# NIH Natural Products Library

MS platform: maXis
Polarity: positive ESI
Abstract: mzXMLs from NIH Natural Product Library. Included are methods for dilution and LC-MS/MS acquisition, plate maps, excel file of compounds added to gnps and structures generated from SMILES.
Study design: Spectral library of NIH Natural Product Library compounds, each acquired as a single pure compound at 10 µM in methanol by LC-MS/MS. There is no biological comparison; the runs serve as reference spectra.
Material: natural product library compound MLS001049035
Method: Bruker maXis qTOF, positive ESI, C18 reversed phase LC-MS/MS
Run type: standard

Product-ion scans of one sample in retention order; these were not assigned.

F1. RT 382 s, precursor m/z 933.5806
>50%	537.393
10-50%	123.942; 158.980; 161.105; 219.084; 221.051; 230.942; 257.123; 297.354; 349.926; 352.832; 371.160; 376.318; 400.182; 419.186; 420.182; 421.149; 421.264; 422.254; 423.120; 423.182; 439.158; 507.874; 509.575; 536.469; 537.468; 538.399; 539.663; 554.087; 571.771; 634.870; 659.241; 688.011; 720.983; 722.983; 873.426

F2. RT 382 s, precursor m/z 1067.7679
>50%	553.376
10-50%	233.085; 239.116; 288.917; 292.351; 307.265; 313.174; 314.191; 345.210; 358.831; 371.170; 391.286; 452.868; 457.842; 473.375; 509.840; 519.367; 521.237; 537.400; 538.408; 539.418; 544.232; 549.850; 554.367; 554.418; 554.508; 558.036; 595.692; 660.033; 662.684; 730.919; 745.210; 779.253; 864.268; 875.020; 918.767

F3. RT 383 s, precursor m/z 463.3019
>50%	463.302
10-50%	188.063; 199.092; 377.196
<10%	127.035; 191.039; 200.031; 213.038; 218.090; 240.969; 243.112; 256.196; 258.997; 261.099; 299.172; 306.930; 315.755; 316.137; 337.130; 337.155; 341.220; 343.839; 353.086; 364.676; 365.151; 377.079; 379.196; 384.130; 385.281; 389.202; 401.162; 419.174; 425.872; 435.126; 437.182; 440.159

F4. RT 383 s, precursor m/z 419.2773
>50%	419.278
10-50%	157.086; 171.063; 235.101; 247.147; 249.845; 293.137; 294.130; 313.199; 383.187; 413.890; 416.287
<10%	282.873; 299.799

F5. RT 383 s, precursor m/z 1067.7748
>50%	553.366
10-50%	120.143; 132.984; 134.026; 174.943; 250.040; 263.213; 291.912; 313.179; 314.169; 358.025; 371.159; 439.162; 466.158; 477.676; 499.859; 533.831; 537.391; 549.169; 552.423; 554.379; 555.366; 608.781; 655.052; 697.409; 698.828; 700.676; 721.309; 732.745; 759.485; 799.158; 865.984; 920.451
<10%	172.025; 231.102; 902.078

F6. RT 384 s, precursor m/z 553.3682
>50%	551.353
10-50%	117.072; 127.043; 129.041; 143.084; 156.944; 171.069; 174.046; 177.111; 177.989; 186.084; 186.905; 199.153; 214.120; 216.099; 237.052; 287.815; 290.889; 312.179; 313.178; 321.938; 323.830; 324.841; 327.839; 377.245; 382.875; 396.686; 396.837; 401.824; 419.342; 422.171; 423.083; 493.322; 521.500; 531.121; 551.293

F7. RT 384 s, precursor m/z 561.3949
>50%	561.399
<10%	281.112; 291.188; 319.312; 331.170; 338.121; 340.382; 371.158; 372.171; 379.095; 379.688; 392.787; 393.209; 401.393; 403.889; 404.149; 440.218; 458.327; 497.233; 498.201; 503.305; 505.590; 512.108; 519.162; 538.781; 552.883; 555.240; 557.733; 558.424; 559.384

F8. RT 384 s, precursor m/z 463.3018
>50%	463.304
10-50%	105.065; 108.917; 127.034; 156.077; 158.967; 199.089; 218.202; 222.981; 243.119; 261.061; 292.875; 300.975; 333.075; 335.239; 353.082; 383.759; 386.822; 401.166; 406.168; 419.175; 420.161; 434.192; 461.383
<10%	200.831; 203.037; 247.745; 258.094; 331.199; 346.776; 377.206; 404.909; 418.445; 420.949; 461.315

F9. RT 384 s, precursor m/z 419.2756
>50%	419.278
10-50%	135.005; 163.152; 213.049; 263.084; 293.137; 332.947; 385.864; 386.861; 403.333; 404.822
<10%	171.053; 246.243; 352.660; 358.323; 371.047; 408.709

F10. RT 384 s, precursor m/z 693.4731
>50%	693.472
10-50%	226.952; 537.398
<10%	132.984; 228.134; 233.079; 251.945; 288.927; 312.305; 345.062; 357.144; 371.158; 371.219; 374.043; 387.108; 394.035; 398.210; 402.678; 404.285; 408.180; 426.985; 490.113; 494.122; 536.598; 538.367; 545.370; 579.128; 590.345; 605.422; 606.431; 622.450; 626.319; 641.446; 662.162; 665.397; 682.166

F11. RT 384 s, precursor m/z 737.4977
>50%	737.500
10-50%	158.965; 216.995; 261.221; 264.862; 274.069; 287.137; 294.861; 328.943; 354.872; 357.212; 371.177; 374.902; 385.024; 385.168; 389.182; 393.794; 396.147; 396.258; 399.215; 404.189; 407.328; 431.856; 473.067; 537.387; 566.154; 582.985; 589.118; 635.703; 649.430; 667.118; 689.139; 693.330; 733.461; 734.539; 734.690

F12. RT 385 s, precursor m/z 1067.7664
>50%	313.179; 553.365
10-50%	129.990; 159.118; 227.270; 241.148; 280.158; 371.177; 373.147; 406.899; 417.050; 431.091; 431.195; 432.117; 468.171; 468.860; 471.471; 487.267; 488.234; 509.157; 511.077; 513.911; 537.366; 537.396; 538.391; 551.195; 551.397; 552.401; 554.129; 554.385; 555.373; 556.370; 645.096; 693.063; 749.230; 881.549

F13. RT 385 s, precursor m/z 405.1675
>50%	230.915; 232.065; 273.107; 301.094; 302.105; 303.103; 333.121; 334.132; 351.139; 360.131; 379.131; 380.126
10-50%	133.067; 137.045; 169.044; 177.978; 183.042; 203.917; 216.998; 227.837; 231.995; 235.055; 243.105; 259.080; 273.157; 274.103; 283.272; 285.272; 288.095; 297.073; 303.085; 304.105; 330.097; 346.113; 351.245; 381.136

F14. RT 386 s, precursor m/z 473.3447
>50%	473.350
<10%	138.841; 181.165; 236.207; 243.034; 246.966; 255.932; 295.368; 295.849; 305.168; 319.184; 344.929; 368.308; 368.884; 369.139; 370.151; 373.740; 401.166; 404.226; 411.166; 430.204; 446.008; 466.794; 467.887; 469.434

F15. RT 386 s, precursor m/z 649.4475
>50%	649.452
<10%	198.124; 215.038; 240.923; 300.869; 306.320; 311.118; 392.283; 416.283; 431.096; 445.252; 446.399; 464.145; 528.712; 537.392; 538.453; 541.909; 546.352; 586.802; 602.825; 609.096; 625.020; 636.974; 645.582; 646.234; 646.346; 646.801; 647.480

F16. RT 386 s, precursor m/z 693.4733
>50%	693.472
10-50%	144.957; 494.809; 537.403
<10%	168.889; 180.087; 219.135; 226.946; 234.117; 263.142; 263.275; 304.928; 326.835; 362.267; 365.867; 371.148; 371.182; 413.769; 418.157; 419.175; 436.339; 441.518; 449.141; 451.299; 473.042; 487.254; 519.231; 539.373; 584.082; 600.472; 615.049; 622.396; 635.392; 673.343; 688.619; 691.441

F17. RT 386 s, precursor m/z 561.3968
>50%	561.404
10-50%	133.118; 135.973; 147.035; 172.917; 234.993; 240.139; 313.196; 350.280; 370.231; 371.170; 375.284; 381.183; 385.180; 393.206; 402.243; 559.384; 559.422
<10%	223.133; 523.084

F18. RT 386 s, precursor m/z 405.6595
>50%	302.103; 333.127
10-50%	109.077; 152.982; 192.128; 204.905; 206.089; 216.087; 231.111; 258.071; 259.082; 260.092; 268.086; 273.029; 273.138; 275.118; 278.167; 287.083; 288.072; 290.059; 299.107; 300.095; 301.102; 303.109; 304.077; 318.096; 330.104; 331.221; 334.138; 351.137; 360.088; 361.121; 378.135; 379.126; 380.139; 403.254

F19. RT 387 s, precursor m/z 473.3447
>50%	473.347
10-50%	155.042; 173.118; 306.177; 426.209
<10%	99.970; 181.047; 210.972; 218.937; 229.777; 311.300; 387.187; 389.167; 427.171; 430.249; 471.104; 471.329

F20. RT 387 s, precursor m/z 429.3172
>50%	429.321
10-50%	109.104; 126.954; 133.060; 261.135; 298.078; 311.297; 312.302; 343.139; 371.162
<10%	124.957; 137.106; 162.977; 174.002; 185.035; 245.108; 245.972; 279.839; 308.963; 311.237; 311.754; 313.915; 322.235; 322.392; 323.236; 324.311; 324.906; 328.211; 339.234; 341.206; 349.178; 386.189; 403.190

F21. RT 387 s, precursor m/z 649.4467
>50%	649.450
10-50%	128.951; 132.984; 133.108; 153.049; 199.156; 243.960; 265.047; 287.134; 305.168; 327.692; 481.843; 493.070; 537.394; 538.389; 565.298; 581.357; 589.326; 635.046
<10%	226.958; 296.905; 303.893; 318.154; 371.166; 505.357; 509.131; 516.057; 538.051; 581.247; 584.986; 589.389; 639.070

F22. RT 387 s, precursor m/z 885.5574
>50%	371.159; 372.160
10-50%	226.898; 226.958; 256.955; 328.933; 345.229; 346.906; 371.672; 372.102; 372.193; 373.157; 374.302; 376.241; 377.222; 386.185; 389.168; 418.886; 433.164; 537.389; 537.446; 538.384; 539.386; 540.455; 565.918; 566.126; 603.118; 639.221; 690.096; 736.813; 748.920; 803.609; 829.892; 836.608; 847.575; 882.573

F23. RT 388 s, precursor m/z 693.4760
>50%	338.337; 537.391
10-50%	158.962; 177.114; 217.077; 238.990; 343.223; 345.240; 371.174; 374.059; 377.253; 421.182; 424.977; 425.178; 429.321; 539.405; 653.210; 675.141; 677.958; 691.393

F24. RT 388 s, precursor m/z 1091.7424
>50%	240.957; 411.138; 577.343; 579.334
10-50%	164.141; 239.094; 243.953; 254.272; 339.836; 357.141; 367.262; 371.151; 371.903; 385.180; 390.106; 409.153; 410.132; 411.166; 412.252; 424.067; 430.109; 439.137; 454.161; 489.061; 521.165; 533.923; 537.398; 538.396; 577.185; 578.334; 580.338; 581.323; 749.421; 821.348; 886.906; 916.657

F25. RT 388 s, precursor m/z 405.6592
>50%	157.011; 287.073; 302.107; 303.102
10-50%	123.119; 200.879; 233.983; 246.094; 251.134; 257.788; 258.098; 273.111; 275.075; 283.269; 285.053; 303.075; 318.096; 333.130; 339.158; 344.098; 351.141; 352.137; 360.122; 364.904

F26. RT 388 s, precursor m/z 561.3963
>50%	561.398
<10%	141.998; 155.072; 203.094; 218.025; 267.242; 285.003; 296.857; 311.251; 327.119; 329.908; 339.168; 357.141; 372.164; 376.990; 393.201; 403.406; 412.951; 422.253; 431.352; 436.975; 438.999; 448.318; 465.419; 467.904; 507.955; 512.198; 512.324; 530.291; 530.397; 541.667; 550.691

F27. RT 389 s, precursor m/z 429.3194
>50%	429.321
10-50%	101.057; 132.977; 152.087; 158.962; 162.944; 169.993; 216.983; 234.991; 260.235; 262.133; 290.252; 302.147; 311.290; 312.298; 357.280; 363.116; 371.154; 372.164; 375.650; 385.274; 424.882
<10%	210.818; 245.005

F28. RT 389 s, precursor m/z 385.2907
>50%	140.997; 162.967; 227.219; 258.923; 285.174; 295.808; 297.697; 324.321; 332.156; 368.984; 372.056; 380.701; 381.222
10-50%	116.049; 172.104; 217.100; 240.981; 383.222

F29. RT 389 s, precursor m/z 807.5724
>50%	537.393; 538.398
10-50%	128.957; 156.971; 158.962; 205.911; 220.924; 226.955; 233.091; 238.046; 253.929; 339.158; 347.202; 353.251; 354.887; 367.670; 375.245; 500.024; 526.088; 537.456; 539.385; 539.420; 540.390; 542.794; 569.835; 601.364; 716.607; 737.493; 805.466
<10%	336.867; 380.262; 438.899; 464.741; 537.502; 540.154; 691.131

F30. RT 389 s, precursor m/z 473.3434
>50%	473.348
10-50%	116.970; 211.993; 213.922; 215.088; 239.205; 264.901; 322.195; 333.780; 417.254; 428.204; 470.309
<10%	285.104

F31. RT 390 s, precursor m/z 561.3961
>50%	561.397
<10%	133.163; 147.117; 156.956; 175.001; 209.903; 215.248; 218.978; 222.895; 253.866; 290.123; 291.117; 299.675; 319.145; 331.221; 348.286; 360.341; 372.167; 391.754; 406.189; 429.341; 439.809; 441.936; 456.391; 469.757; 490.294; 503.568; 513.162; 515.952; 521.337; 529.508; 530.511; 551.910; 553.314; 559.219; 559.384

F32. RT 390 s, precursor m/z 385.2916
>50%	221.856; 385.290
10-50%	136.929; 193.994; 216.986; 241.034; 269.126; 273.940; 282.137

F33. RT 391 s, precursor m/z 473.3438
>50%	473.347
<10%	102.010; 113.963; 132.959; 196.104; 233.115; 235.794; 236.975; 284.173; 285.177; 308.144; 320.020; 329.091; 330.215; 365.147; 398.742; 402.714; 435.196; 437.129; 438.007; 455.120; 466.415; 469.748; 471.337

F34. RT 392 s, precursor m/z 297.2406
>50%	162.973
10-50%	134.945; 144.957; 144.974; 187.107; 198.968; 208.941; 216.986; 225.144

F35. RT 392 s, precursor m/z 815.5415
>50%	537.394; 538.401
10-50%	120.991; 177.116; 182.900; 275.075; 278.137; 285.352; 298.236; 299.234; 305.123; 308.959; 314.331; 366.823; 370.215; 371.168; 398.837; 456.828; 468.903; 486.581; 532.016; 536.713; 537.128; 537.276; 538.018; 539.385; 539.394; 540.390; 541.598; 551.401; 568.842; 585.053; 617.341; 665.443; 698.991; 746.405

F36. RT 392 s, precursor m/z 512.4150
>50%	115.023; 143.017
10-50%	105.002; 124.073; 135.002; 161.023; 167.196; 227.203; 240.851; 249.040; 265.932; 331.207; 373.166; 475.355
<10%	133.030; 202.054; 211.023; 329.196; 371.154

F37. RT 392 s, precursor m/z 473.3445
>50%	473.344
<10%	128.957; 142.091; 162.886; 165.090; 165.994; 169.013; 189.055; 198.977; 215.783; 226.155; 234.900; 237.282; 287.140; 291.100; 305.137; 308.312; 332.890; 339.157; 363.150; 371.177; 377.404; 383.141; 401.035; 428.793; 443.259; 468.753; 470.396

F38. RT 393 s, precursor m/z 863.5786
>50%	349.180; 538.402
10-50%	156.946; 307.007; 310.911; 315.246; 336.107; 341.919; 347.176; 348.271; 349.279; 350.184; 350.291; 351.286; 352.160; 359.129; 371.179; 385.176; 390.904; 398.003; 457.152; 510.965; 530.956; 537.313; 537.399; 538.809; 539.400; 541.399; 573.785; 574.095; 583.067; 628.722; 643.035; 793.479; 842.229; 860.516

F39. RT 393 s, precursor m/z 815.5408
>50%	537.390
10-50%	136.124; 223.106; 226.958; 244.199; 249.106; 285.231; 370.013; 386.185; 462.153; 476.272; 512.914; 518.333; 538.392; 539.391; 545.115; 550.906; 555.034; 726.648
<10%	258.802; 282.843; 299.231; 397.281; 531.750; 536.294; 537.244; 538.000; 538.116; 619.093; 727.045; 751.547; 779.115; 810.195

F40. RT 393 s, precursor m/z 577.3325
>50%	240.958; 575.403
10-50%	115.073; 157.960; 168.959; 170.939; 215.231; 216.245; 222.943; 227.981; 234.894; 241.959; 242.089; 242.963; 249.106; 275.785; 280.222; 283.017; 325.713; 343.131; 371.153; 372.986; 373.163; 409.146; 410.157; 411.133; 413.182; 417.250; 495.331; 523.835
<10%	188.816; 289.279; 502.256
